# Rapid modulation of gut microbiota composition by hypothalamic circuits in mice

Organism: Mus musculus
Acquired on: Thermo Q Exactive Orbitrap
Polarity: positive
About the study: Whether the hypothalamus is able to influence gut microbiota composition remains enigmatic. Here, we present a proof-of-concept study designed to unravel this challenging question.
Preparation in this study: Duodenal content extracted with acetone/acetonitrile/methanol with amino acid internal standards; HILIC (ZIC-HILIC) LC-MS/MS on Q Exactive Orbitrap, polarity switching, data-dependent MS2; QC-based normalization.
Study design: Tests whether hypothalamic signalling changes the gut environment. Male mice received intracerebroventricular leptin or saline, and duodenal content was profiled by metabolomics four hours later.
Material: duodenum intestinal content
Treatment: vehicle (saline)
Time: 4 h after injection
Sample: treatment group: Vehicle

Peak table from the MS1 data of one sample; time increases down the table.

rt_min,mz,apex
17.98,65.0193,9.4e4
17.98,100.0393,3.6e4
18.03,319.1972,1.3e5
18.03,302.2434,1.2e5
18.03,345.0777,6.3e4
18.03,180.0871,3.7e4
18.03,228.1222,3.5e4
18.09,276.1664,1.3e6
18.09,275.1709,7.8e4
18.09,310.3100,4.4e4
18.09,150.0914,3.9e4
18.09,228.1342,3.6e4
18.09,170.1175,3.6e4
18.09,131.1204,3.4e4
18.14,349.2078,5.6e5
18.14,232.1402,3.6e5
18.14,291.1845,2.9e5
18.14,170.1651,2.8e5
18.14,371.1898,1.1e5
18.14,142.0974,3.5e4
18.14,406.2946,3.5e4
18.19,189.1345,1.4e6
18.19,305.1816,1.8e5
18.19,327.1636,4.2e4
18.25,218.1498,9.5e5
18.25,332.1925,4.9e4
18.30,114.0623,4.5e5
18.30,112.0996,3.3e4
18.35,289.1616,1.5e5
18.35,247.1010,5.7e4
18.41,74.0713,9.7e4
18.41,363.1984,6.1e4
18.41,149.0821,3.9e4
18.46,248.1603,1.4e6
18.46,291.1846,2.4e5
18.46,270.1421,2.1e5
18.46,292.1239,3.6e4
18.52,79.9898,6.8e5
18.52,161.1284,5.2e5
18.52,204.1342,3.7e5
18.52,139.0978,3.5e5
18.52,122.0712,8.2e4
18.52,230.1861,4.1e4
18.52,136.0426,3.3e4
18.57,262.1507,1.3e6
18.57,130.1590,9.0e5
18.57,284.1326,1.6e5
18.57,634.5403,1.3e5
18.57,638.5717,8.5e4
18.57,90.0942,4.1e4
18.57,114.0784,3.8e4
18.63,150.0583,1.1e6
18.63,246.1559,2.1e5
18.63,132.1070,3.9e4
18.63,213.1233,3.6e4
18.63,330.2787,3.5e4
18.68,114.0345,1.1e5
18.73,206.1518,2.8e5
18.73,218.1498,2.3e5
18.73,261.1554,1.7e5
18.73,208.1192,3.4e4
18.73,283.1374,3.3e4
18.78,275.1710,1.5e5
18.78,175.1441,1.1e5
18.84,114.0989,1.3e5
18.84,376.2185,3.9e4
18.89,121.0648,1.9e5
18.89,246.1809,1.3e5
18.89,156.1019,4.0e4
18.89,138.1157,3.5e4
18.89,441.3399,3.3e4
18.95,234.1447,5.7e5
18.95,256.1264,1.1e5
18.95,130.1338,8.7e4
18.95,170.1288,4.9e4
19.00,126.1024,2.1e5
19.00,611.5430,4.1e4
19.05,123.0552,1.0e6
19.05,141.1134,5.4e5
19.05,61.0399,3.5e5
19.05,114.0627,3.3e5
19.05,114.0628,3.3e5
19.05,83.0581,2.7e5
19.05,156.1495,1.1e5
19.05,90.0578,6.5e4
19.05,373.3138,4.9e4
19.05,180.0873,3.5e4
19.11,150.0583,1.0e6
19.21,114.0996,1.2e5
19.21,109.0761,1.0e5
19.21,156.1131,4.8e4
19.21,194.0481,3.4e4
19.27,141.1134,4.7e5
19.27,121.0648,2.0e5
19.27,395.7152,8.1e4
19.27,132.1069,4.3e4
19.27,95.0635,3.3e4
19.32,117.1386,4.8e4
19.32,123.0997,4.5e4
19.32,228.1341,4.1e4
19.32,149.0710,3.7e4
19.32,126.1277,3.3e4
19.38,137.0458,1.9e6
19.43,83.0811,1.1e5
19.54,277.9217,4.6e4
19.54,132.1071,4.0e4
19.54,140.1069,3.8e4
19.59,79.9897,6.2e5
19.59,96.0444,1.5e5
19.59,83.0403,1.3e5
19.59,161.1648,6.4e4
19.65,124.0392,3.3e4
19.70,88.0757,9.7e5
19.70,636.5544,5.4e4
19.70,121.9744,5.1e4
19.70,227.9254,4.6e4
19.70,295.2265,3.2e4
19.75,142.9480,1.1e5
19.81,83.0578,3.2e5
19.81,114.0620,3.1e5
19.81,131.1291,1.9e5
19.81,208.9182,6.8e4
19.81,170.1175,3.7e4
19.86,110.0600,1.0e5
19.86,161.1283,7.0e4
19.86,126.0914,5.0e4
19.91,165.9254,8.1e4
19.91,167.9224,3.2e4
19.97,144.9821,1.2e6
19.97,79.9897,5.6e5
19.97,141.1134,4.6e5
19.97,192.9444,1.6e5
19.97,83.0806,1.3e5
19.97,134.0690,7.2e4
19.97,240.9435,3.5e4
19.97,158.1539,3.3e4
20.02,113.0841,1.0e5
20.02,136.0869,6.7e4
20.07,188.1756,1.2e6
20.13,103.1230,8.6e4
20.13,199.1077,4.2e4
20.18,116.0705,1.7e6
20.18,167.0127,7.2e5
20.18,114.0996,8.3e4
20.18,639.5738,3.6e4
20.23,115.0695,1.8e6
20.23,118.0662,1.9e5
20.29,114.0627,2.8e5
20.29,181.9882,1.8e5
20.29,132.1131,3.4e4
20.39,159.1491,1.9e5
20.39,110.0599,1.1e5
20.39,196.0038,5.3e4
20.39,174.1601,4.3e4
20.45,208.0392,3.8e5
20.45,225.0293,3.2e5
20.45,142.0974,9.9e4
20.45,171.0056,6.1e4
20.45,207.9893,5.8e4
20.45,115.0725,4.1e4
20.45,329.9327,3.6e4
20.50,181.0283,6.7e5
20.50,193.9736,3.0e5
20.50,184.0029,2.6e5
20.50,125.9859,2.2e5
20.50,102.0339,1.5e5
20.50,122.5470,1.2e5
20.50,186.0185,1.0e5
20.50,186.0073,9.6e4
20.50,140.0014,6.9e4
20.50,220.9344,6.7e4
20.50,241.9613,5.2e4
20.50,200.0229,3.7e4
20.50,227.9539,3.2e4
20.55,129.1385,1.4e5
20.55,296.9704,5.7e4
20.55,313.9605,4.6e4
20.61,227.0337,1.3e5
20.61,312.9425,6.7e4
20.61,222.0549,4.4e4
20.61,244.0351,4.2e4
20.61,115.0725,3.6e4
20.61,222.9984,3.5e4
20.66,144.9821,1.3e6
20.66,210.9637,1.0e5
20.66,610.5401,9.1e4
20.66,268.9802,7.9e4
20.66,139.0178,7.1e4
20.66,635.5435,6.5e4
20.66,213.0181,6.2e4
20.66,237.9245,4.1e4
20.66,183.9448,3.7e4
20.66,134.0634,3.6e4
20.66,95.0635,3.3e4
20.71,116.0705,1.9e6
20.71,251.9901,4.8e4
20.71,203.0087,4.6e4
20.71,103.1230,3.8e4
20.77,104.0706,1.0e6
20.77,210.1123,4.9e4
